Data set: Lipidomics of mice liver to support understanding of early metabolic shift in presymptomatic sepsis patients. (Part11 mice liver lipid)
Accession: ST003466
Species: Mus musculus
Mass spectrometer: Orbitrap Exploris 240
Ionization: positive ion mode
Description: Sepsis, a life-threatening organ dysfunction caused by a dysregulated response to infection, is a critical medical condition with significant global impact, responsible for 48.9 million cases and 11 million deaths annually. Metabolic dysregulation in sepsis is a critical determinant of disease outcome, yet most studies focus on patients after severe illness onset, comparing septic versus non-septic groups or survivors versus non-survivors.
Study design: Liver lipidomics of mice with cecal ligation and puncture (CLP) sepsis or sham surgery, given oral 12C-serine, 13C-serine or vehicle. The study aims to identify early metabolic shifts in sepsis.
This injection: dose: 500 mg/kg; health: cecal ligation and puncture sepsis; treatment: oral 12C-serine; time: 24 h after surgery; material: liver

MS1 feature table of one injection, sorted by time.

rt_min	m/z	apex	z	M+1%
15.57	602.447	1.5e5	-	-
15.58	781.580	2.0e5	-	-
15.58	701.859	1.9e5	-	-
15.58	236.168	1.5e5	-	-
15.58	943.694	1.5e5	-	-
15.59	804.707	3.8e5	1	69
15.59	614.484	2.2e5	-	-
15.59	926.720	1.8e5	-	-
15.59	774.566	1.7e5	-	-
15.59	643.484	1.7e5	-	-
15.59	936.568	1.5e5	-	-
15.59	227.448	1.4e5	-	-
15.59	604.790	1.3e5	-	-
15.59	724.718	1.3e5	-	-
15.60	934.879	2.1e5	-	-
15.60	761.467	1.9e5	-	-
15.60	957.670	1.8e5	-	-
15.60	864.526	1.6e5	-	-
15.60	628.499	1.4e5	-	-
15.60	788.479	1.3e5	-	-
15.60	623.803	1.2e5	-	-
15.60	527.435	1.2e5	-	-
15.61	935.784	6.0e5	-	-
15.61	847.626	2.0e5	-	-
15.61	958.671	1.9e5	-	-
15.61	778.581	1.9e5	-	-
15.61	811.102	1.7e5	-	-
15.61	720.538	1.7e5	-	-
15.61	1068.348	1.6e5	-	-
15.61	629.195	1.5e5	-	-
15.61	565.354	1.5e5	2	99
15.61	760.551	1.4e5	-	-
15.61	327.201	1.3e5	-	-
15.62	1070.351	1.9e5	-	-
15.62	646.473	1.6e5	-	-
15.62	898.168	1.6e5	-	-
15.62	272.944	1.5e5	-	-
15.62	856.307	1.3e5	3	101
15.62	587.367	1.1e5	-	-
15.63	887.789	2.6e5	-	-
15.63	214.089	1.6e5	-	-
15.63	803.587	1.6e5	-	-
15.63	762.560	1.2e5	-	-
15.65	830.723	7.3e5	1	51
15.65	1471.037	4.8e5	1	81
15.65	985.795	3.7e5	-	-
15.65	835.678	3.1e5	1	58
15.65	839.623	1.9e5	-	-
15.65	1445.024	1.8e5	1	81
15.65	1203.336	1.7e5	1	95
15.65	782.083	1.5e5	-	-
15.66	851.653	2.0e5	-	-
15.66	424.897	1.7e5	-	-
15.67	1475.991	1.3e5	1	104
15.67	964.710	1.2e5	-	-
15.68	968.770	9.1e5	1	59
15.68	973.725	6.0e5	1	53
15.68	1024.832	3.2e5	1	67
15.68	832.608	1.5e5	-	-
15.68	701.599	1.2e5	-	-
15.69	856.739	8.0e5	1	66
15.69	970.784	6.3e5	1	71
15.69	989.699	5.1e5	1	59
15.69	861.694	4.5e5	1	57
15.69	975.742	3.5e5	-	-
15.69	996.799	2.7e5	-	-
15.69	995.789	2.5e5	-	-
15.69	994.786	2.3e5	-	-
15.69	1015.714	1.6e5	1	55
15.69	1010.816	1.5e5	1	91
15.69	695.022	1.4e5	-	-
15.70	766.692	3.3e5	1	61
15.70	877.668	2.8e5	1	63
15.70	1026.846	2.2e5	1	61
15.70	822.750	1.8e5	1	57
15.70	999.741	1.5e5	1	60
15.71	740.676	3.2e5	-	-
15.71	779.108	1.8e5	-	-
15.71	771.647	1.8e5	-	-
15.71	745.629	1.5e5	-	-
15.72	796.739	2.8e5	-	-
15.72	903.683	2.7e5	1	91
15.72	768.704	1.9e5	-	-
15.73	882.755	8.6e5	1	62
15.73	887.710	4.8e5	1	66
15.73	927.684	1.6e5	-	-
15.74	797.663	1.3e6	1	56
15.74	813.637	6.9e5	1	50
15.74	906.754	4.0e5	1	58
15.74	911.712	2.1e5	1	63
15.74	928.684	1.5e5	-	-
15.74	798.263	1.3e5	3	158
15.74	731.536	1.3e5	-	-
15.76	834.754	5.3e5	1	63
15.76	216.923	1.9e5	-	-
15.76	837.291	1.1e5	-	-
15.77	967.715	9.2e5	-	-
15.77	988.832	6.8e5	1	73
15.77	969.719	2.8e5	-	-
15.77	704.516	2.1e5	-	-
